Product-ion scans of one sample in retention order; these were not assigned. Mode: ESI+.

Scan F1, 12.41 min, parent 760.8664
(216.923,10)
(218.919,10)
(226.951,100)
(242.921,15)
(336.926,11)
(351.209,9)
(352.900,23)
(362.930,30)
(430.913,25)
(485.888,10)

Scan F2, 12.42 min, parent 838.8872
(226.951,61)
(294.936,28)
(362.928,80)
(363.112,8)
(363.928,10)
(430.911,100)
(431.910,11)
(498.905,31)
(566.892,16)
(634.873,11)

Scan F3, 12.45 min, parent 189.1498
(118.971,16)
(134.095,100)
(135.099,31)
(144.064,16)
(148.111,16)
(149.120,63)
(150.124,16)
(159.107,18)
(161.079,20)
(172.105,24)

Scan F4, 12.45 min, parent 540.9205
(129.985,26)
(135.000,25)
(158.963,21)
(200.951,100)
(201.956,16)
(226.951,26)
(265.957,15)
(304.182,13)
(325.124,14)
(342.242,15)

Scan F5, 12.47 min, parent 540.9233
(123.045,17)
(132.984,29)
(135.000,21)
(200.953,100)
(203.073,16)
(226.949,14)
(265.954,12)
(273.192,12)
(280.963,12)
(285.068,13)

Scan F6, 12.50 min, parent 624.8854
(123.044,18)
(134.997,24)
(158.961,27)
(200.952,28)
(216.925,80)
(218.917,19)
(226.950,100)
(281.951,19)
(294.956,20)
(352.896,26)

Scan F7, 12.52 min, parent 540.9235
(129.988,34)
(132.986,12)
(135.002,20)
(145.019,11)
(158.961,25)
(165.063,12)
(200.953,100)
(201.000,12)
(243.941,11)
(351.217,13)

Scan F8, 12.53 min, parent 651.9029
(158.964,32)
(200.949,31)
(226.953,100)
(243.942,29)
(294.935,40)
(311.922,17)
(336.928,24)
(472.892,22)
(629.883,17)
(649.395,23)

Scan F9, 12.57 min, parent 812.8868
(150.129,70)
(226.950,34)
(265.958,23)
(404.910,44)
(472.898,100)
(474.947,55)
(537.903,26)
(540.886,55)
(540.937,37)
(608.885,46)

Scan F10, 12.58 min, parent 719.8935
(158.964,40)
(174.954,22)
(226.950,100)
(227.949,28)
(243.944,47)
(311.919,25)
(362.930,64)
(404.930,21)
(412.429,20)
(540.891,28)

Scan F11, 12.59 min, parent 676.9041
(158.959,21)
(200.949,100)
(226.950,36)
(242.924,15)
(265.963,17)
(270.978,19)
(336.925,59)
(366.900,15)
(404.913,28)
(643.387,24)

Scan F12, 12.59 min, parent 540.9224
(158.961,46)
(197.974,12)
(200.950,100)
(200.990,17)
(202.984,11)
(265.961,12)
(268.928,12)
(271.981,12)
(294.942,14)
(379.179,16)

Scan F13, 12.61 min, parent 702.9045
(158.962,13)
(200.952,5)
(226.950,100)
(227.950,7)
(228.955,5)
(294.937,7)
(362.923,28)
(430.909,11)

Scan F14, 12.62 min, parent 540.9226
(129.988,34)
(132.987,17)
(158.960,15)
(200.952,100)
(202.958,15)
(226.946,19)
(265.957,15)
(323.151,16)
(374.893,14)
(534.856,14)

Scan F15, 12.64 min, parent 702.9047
(90.980,4)
(158.965,15)
(197.124,4)
(226.951,100)
(227.953,8)
(228.966,4)
(294.938,21)
(362.926,35)
(363.934,4)
(430.917,16)

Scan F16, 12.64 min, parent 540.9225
(129.988,16)
(158.962,31)
(175.964,8)
(200.950,100)
(200.985,9)
(201.955,13)
(226.950,15)
(229.008,8)
(243.941,8)
(335.263,8)

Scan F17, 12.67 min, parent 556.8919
(158.962,46)
(194.082,19)
(199.167,20)
(200.951,39)
(216.923,26)
(218.917,46)
(226.948,100)
(235.135,18)
(281.127,19)
(361.136,17)

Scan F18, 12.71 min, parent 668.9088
(226.950,100)
(271.975,14)
(294.939,18)
(304.171,15)
(327.042,16)
(362.927,31)
(383.268,15)
(430.911,31)
(634.866,19)
(648.766,14)

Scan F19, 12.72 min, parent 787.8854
(90.976,15)
(158.962,25)
(226.950,100)
(231.027,14)
(336.923,23)
(362.930,55)
(378.899,15)
(402.933,14)
(431.915,24)
(448.905,14)

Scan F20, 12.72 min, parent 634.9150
(158.963,19)
(218.921,4)
(226.952,100)
(227.955,4)
(294.938,6)
(362.929,11)
(430.915,5)

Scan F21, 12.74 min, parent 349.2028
(136.117,83)
(174.126,97)
(216.047,71)
(227.015,58)
(232.054,73)
(232.096,30)
(235.098,78)
(308.204,100)
(347.185,71)

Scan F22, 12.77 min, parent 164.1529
(106.067,8)
(115.055,8)
(117.077,8)
(120.080,38)
(121.088,15)
(134.095,98)
(135.103,100)
(136.106,29)
(148.112,17)
(149.118,47)

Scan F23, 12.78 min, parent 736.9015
(158.960,24)
(226.954,100)
(294.945,23)
(362.925,51)
(381.291,35)
(422.896,24)
(430.912,91)
(566.880,28)
(634.871,32)
(702.852,22)

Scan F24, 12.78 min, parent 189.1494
(132.084,17)
(134.095,100)
(135.101,37)
(147.106,18)
(149.117,19)
(150.119,31)
(158.091,21)
(172.112,17)
(173.103,19)
(174.121,35)

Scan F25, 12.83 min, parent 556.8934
(158.966,27)
(162.940,16)
(216.190,18)
(216.923,71)
(226.954,100)
(230.929,25)
(270.320,18)
(294.943,16)
(298.911,23)
(421.331,20)

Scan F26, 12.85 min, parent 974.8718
(158.965,28)
(226.950,71)
(362.925,50)
(430.917,100)
(431.920,22)
(498.902,82)
(566.887,48)
(634.875,58)
(702.856,25)
(770.862,23)

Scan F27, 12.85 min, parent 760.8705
(158.962,30)
(200.953,21)
(216.920,22)
(226.950,100)
(336.926,29)
(352.900,42)
(362.933,26)
(404.902,22)
(430.926,32)
(540.886,22)

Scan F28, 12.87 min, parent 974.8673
(158.961,25)
(226.950,57)
(336.923,22)
(362.928,50)
(430.912,100)
(431.915,23)
(498.901,62)
(566.888,62)
(634.872,24)
(702.869,33)

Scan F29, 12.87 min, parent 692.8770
(158.962,45)
(200.950,67)
(216.922,60)
(218.920,26)
(226.951,100)
(270.972,29)
(294.941,60)
(420.876,46)
(472.912,24)
(475.954,22)

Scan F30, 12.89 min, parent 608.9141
(158.961,21)
(200.952,100)
(226.872,16)
(226.949,30)
(242.921,14)
(251.134,15)
(265.956,25)
(336.928,30)
(446.916,14)
(456.980,14)

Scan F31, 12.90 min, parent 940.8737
(158.963,18)
(226.952,100)
(294.934,23)
(362.924,16)
(430.917,46)
(469.931,18)
(566.886,27)
(601.838,17)
(668.852,18)
(772.892,18)

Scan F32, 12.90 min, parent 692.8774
(158.963,32)
(200.953,13)
(216.921,37)
(218.923,16)
(226.952,100)
(227.956,14)
(294.931,20)
(352.896,19)
(362.925,13)
(420.890,19)

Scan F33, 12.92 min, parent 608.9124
(200.952,90)
(226.953,33)
(265.967,24)
(270.973,33)
(336.927,100)
(379.919,16)
(404.918,44)
(447.915,16)
(570.874,17)
(605.879,19)

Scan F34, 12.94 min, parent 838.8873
(158.963,10)
(226.952,81)
(294.939,19)
(362.926,100)
(363.934,12)
(430.913,93)
(431.920,16)
(498.901,44)
(566.884,24)
(634.874,11)

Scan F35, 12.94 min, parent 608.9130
(131.956,14)
(181.123,13)
(200.952,100)
(226.950,40)
(242.923,14)
(265.963,24)
(270.978,18)
(321.168,16)
(336.925,61)
(404.913,31)

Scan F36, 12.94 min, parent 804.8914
(158.962,31)
(226.950,100)
(227.957,20)
(362.931,57)
(430.909,59)
(464.888,17)
(498.901,27)
(566.879,26)
(668.910,17)
(702.863,17)

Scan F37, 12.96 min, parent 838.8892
(158.964,17)
(226.952,81)
(294.944,14)
(362.926,54)
(363.926,8)
(364.925,10)
(430.915,100)
(431.917,9)
(498.902,24)
(566.891,9)

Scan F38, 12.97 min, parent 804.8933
(158.968,18)
(176.972,19)
(226.952,100)
(362.931,24)
(404.922,26)
(430.917,33)
(472.899,25)
(634.876,20)
(702.874,21)
(737.500,18)

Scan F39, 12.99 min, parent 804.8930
(226.951,100)
(295.940,16)
(351.155,18)
(362.930,53)
(430.913,29)
(498.899,26)
(499.913,17)
(530.852,17)
(566.901,25)
(702.844,23)

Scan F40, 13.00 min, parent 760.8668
(140.964,17)
(216.925,41)
(226.950,100)
(336.926,16)
(352.065,18)
(352.906,27)
(362.926,33)
(420.882,21)
(430.911,24)
(610.890,23)

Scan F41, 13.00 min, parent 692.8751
(158.963,47)
(200.951,35)
(216.923,16)
(226.953,100)
(227.962,15)
(336.927,31)
(352.898,24)
(362.934,17)
(420.881,24)
(666.777,16)

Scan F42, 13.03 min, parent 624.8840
(140.962,13)
(158.963,43)
(200.951,37)
(216.921,46)
(218.923,17)
(226.951,100)
(228.955,15)
(336.926,17)
(362.934,23)
(434.909,13)

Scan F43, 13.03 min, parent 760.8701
(226.952,100)
(284.912,30)
(336.928,30)
(352.893,60)
(354.893,44)
(362.930,54)
(404.908,35)
(420.888,39)
(422.884,26)
(430.909,34)

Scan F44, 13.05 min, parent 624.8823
(158.964,44)
(200.958,36)
(202.958,21)
(216.924,43)
(218.922,49)
(226.952,100)
(291.153,18)
(294.936,26)
(298.916,17)
(352.905,24)

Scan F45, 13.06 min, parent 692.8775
(158.964,29)
(200.952,18)
(216.922,14)
(226.951,100)
(286.914,18)
(294.938,16)
(336.929,14)
(352.894,33)
(362.931,24)
(472.902,24)

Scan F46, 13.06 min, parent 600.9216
(158.966,53)
(200.946,15)
(226.953,100)
(294.940,11)
(326.906,12)
(362.930,24)
(430.918,54)
(432.916,11)
(498.890,11)
(566.892,14)

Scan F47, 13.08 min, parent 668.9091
(90.981,19)
(158.966,21)
(226.952,100)
(294.939,25)
(362.930,79)
(396.907,13)
(430.920,55)
(498.907,29)
(566.899,28)
(634.886,24)

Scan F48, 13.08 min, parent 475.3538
(134.999,29)
(158.970,34)
(174.956,31)
(200.952,100)
(242.931,30)
(243.946,31)
(263.205,30)
(331.162,26)
(472.267,29)
(473.474,38)

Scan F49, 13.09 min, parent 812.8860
(226.951,100)
(265.964,25)
(362.932,32)
(404.919,32)
(430.917,45)
(472.899,39)
(540.894,45)
(608.882,56)
(676.860,29)
(771.884,20)

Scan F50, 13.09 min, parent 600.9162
(140.960,9)
(158.964,29)
(226.953,100)
(294.943,12)
(362.927,49)
(363.928,9)
(430.917,50)
(498.903,13)
(566.892,8)
(599.348,11)

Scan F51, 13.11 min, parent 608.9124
(135.006,5)
(158.964,4)
(174.954,9)
(200.953,100)
(226.953,12)
(228.957,4)
(242.925,8)
(265.961,4)
(336.929,26)
(362.926,5)

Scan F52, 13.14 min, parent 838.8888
(158.965,11)
(226.953,64)
(294.943,13)
(362.929,79)
(363.932,7)
(430.916,100)
(431.920,8)
(498.903,28)
(566.891,11)
(634.880,13)

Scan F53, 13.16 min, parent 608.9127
(158.965,12)
(174.955,5)
(200.952,100)
(201.960,9)
(226.951,21)
(268.939,6)
(336.926,19)
(337.016,3)
(383.936,4)
(404.909,4)

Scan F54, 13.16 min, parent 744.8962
(158.966,40)
(200.953,85)
(226.953,88)
(268.941,16)
(336.928,100)
(337.928,19)
(362.927,18)
(404.910,51)
(430.921,24)
(472.902,20)

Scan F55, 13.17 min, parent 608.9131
(133.980,5)
(158.961,13)
(200.951,100)
(226.950,16)
(268.937,4)
(310.931,5)
(336.927,25)
(362.932,8)
(446.886,6)
(465.861,4)

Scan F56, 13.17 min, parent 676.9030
(158.962,22)
(200.950,100)
(201.950,8)
(226.950,35)
(270.984,9)
(336.926,64)
(362.926,7)
(378.903,7)
(404.908,14)
(430.912,10)

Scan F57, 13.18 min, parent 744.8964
(158.965,32)
(200.952,31)
(226.953,79)
(242.924,34)
(336.927,47)
(404.912,53)
(472.898,100)
(540.895,36)
(566.912,35)
(608.875,65)

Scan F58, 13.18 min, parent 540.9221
(90.977,7)
(158.964,24)
(200.950,100)
(201.954,9)
(202.953,7)
(226.949,26)
(242.934,9)
(310.917,9)
(336.927,11)
(442.874,7)

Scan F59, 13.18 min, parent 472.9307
(135.012,12)
(158.962,36)
(175.955,14)
(200.953,100)
(202.987,13)
(226.948,17)
(331.886,14)
(334.884,13)
(353.327,16)
(427.221,15)

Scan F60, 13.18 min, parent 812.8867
(158.959,34)
(200.952,23)
(226.951,100)
(242.925,23)
(336.922,40)
(362.926,20)
(404.912,25)
(430.910,29)
(472.899,60)
(608.882,26)

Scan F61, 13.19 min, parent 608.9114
(158.963,14)
(200.951,100)
(200.981,6)
(226.950,18)
(236.889,5)
(264.923,5)
(336.928,13)
(362.877,6)
(378.917,7)
(434.874,5)

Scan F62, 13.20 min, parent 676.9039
(200.952,100)
(226.950,64)
(288.922,15)
(304.908,15)
(323.188,12)
(336.927,59)
(378.915,17)
(404.913,19)
(498.910,14)
(674.421,13)

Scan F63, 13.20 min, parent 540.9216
(90.978,15)
(158.964,13)
(174.961,8)
(200.951,100)
(201.957,7)
(226.951,30)
(242.930,8)
(272.929,8)
(298.918,8)
(378.936,8)

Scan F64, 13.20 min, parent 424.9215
(152.949,8)
(158.964,11)
(164.938,13)
(181.087,10)
(220.934,100)
(221.946,8)
(240.919,10)
(288.915,14)
(313.195,10)
(371.876,11)

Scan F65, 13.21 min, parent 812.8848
(158.968,28)
(200.956,48)
(226.950,100)
(336.923,53)
(362.922,21)
(404.912,44)
(430.915,23)
(472.897,42)
(767.867,19)
(811.071,16)

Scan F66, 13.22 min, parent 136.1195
(92.060,10)
(94.074,10)
(103.053,10)
(106.065,28)
(115.055,8)
(120.081,26)
(120.985,8)
(121.088,100)
(122.093,6)
(134.094,28)

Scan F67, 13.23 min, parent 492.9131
(158.102,14)
(220.935,100)
(226.952,16)
(250.941,14)
(263.933,16)
(288.924,59)
(290.925,21)
(309.852,20)
(341.153,15)
(374.168,15)

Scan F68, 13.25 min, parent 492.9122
(90.976,11)
(220.932,100)
(232.895,10)
(238.941,10)
(278.908,11)
(288.923,26)
(307.918,10)
(343.171,10)
(360.865,10)
(416.871,13)

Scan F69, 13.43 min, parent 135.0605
(103.059,21)
(104.048,13)
(106.063,10)
(107.074,13)
(108.085,13)
(116.933,13)
(117.055,15)
(120.080,25)
(121.088,100)
(122.093,16)

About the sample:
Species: Acropora yongei
Acquired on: maXis
Material: coral tissue extract
Method: C18 UPLC, positive ESI, maXis Q-TOF
Extract: 70% methanol
Study: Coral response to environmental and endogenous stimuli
